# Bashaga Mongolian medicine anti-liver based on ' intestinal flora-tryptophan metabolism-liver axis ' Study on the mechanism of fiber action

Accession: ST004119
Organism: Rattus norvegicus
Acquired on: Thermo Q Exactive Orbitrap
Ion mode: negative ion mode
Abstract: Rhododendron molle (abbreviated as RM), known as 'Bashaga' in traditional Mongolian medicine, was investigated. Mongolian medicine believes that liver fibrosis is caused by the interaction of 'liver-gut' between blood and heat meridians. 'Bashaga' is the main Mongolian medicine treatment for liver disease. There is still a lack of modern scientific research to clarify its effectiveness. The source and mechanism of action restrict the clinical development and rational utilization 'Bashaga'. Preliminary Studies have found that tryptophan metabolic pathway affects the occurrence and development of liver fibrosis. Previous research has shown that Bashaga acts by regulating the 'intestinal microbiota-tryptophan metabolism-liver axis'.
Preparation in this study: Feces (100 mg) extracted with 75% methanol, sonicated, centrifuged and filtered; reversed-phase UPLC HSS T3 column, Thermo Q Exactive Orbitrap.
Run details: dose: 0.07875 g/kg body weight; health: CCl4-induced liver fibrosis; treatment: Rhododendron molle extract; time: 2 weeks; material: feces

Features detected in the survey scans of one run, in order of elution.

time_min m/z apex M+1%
1.80 176.056 3.1e4 -
1.80 190.071 3.1e4 -
1.80 172.061 2.9e4 -
1.80 317.937 2.9e4 -
1.80 906.359 2.9e4 -
1.80 302.992 2.8e4 -
1.80 158.081 2.7e4 -
1.84 146.965 4.7e5 -
1.84 168.886 2.3e5 -
1.84 206.972 2.0e5 -
1.84 186.897 1.6e5 -
1.84 201.847 1.5e5 -
1.84 338.110 9.6e4 -
1.84 306.113 9.2e4 -
1.84 188.894 5.2e4 -
1.88 195.905 3.2e5 -
1.88 216.876 1.5e5 -
1.88 213.916 9.1e4 -
1.88 170.883 6.8e4 -
1.88 213.883 4.5e4 -
1.88 257.915 3.5e4 -
1.88 321.904 3.2e4 -
1.88 145.861 3.2e4 -
1.88 228.960 3.2e4 -
1.88 256.955 2.9e4 -
1.91 155.873 2.1e5 -
1.91 237.886 1.7e5 -
1.91 157.871 1.1e5 -
1.91 134.987 5.0e4 -
1.91 180.918 4.7e4 -
1.91 212.884 3.7e4 -
1.91 138.066 3.5e4 -
1.91 278.829 3.3e4 -
1.91 247.899 3.2e4 -
1.91 119.946 2.7e4 -
1.95 218.817 4.4e5 -
1.95 220.814 4.3e5 -
1.95 157.900 2.9e5 -
1.95 176.874 2.7e5 -
1.95 218.861 2.6e5 -
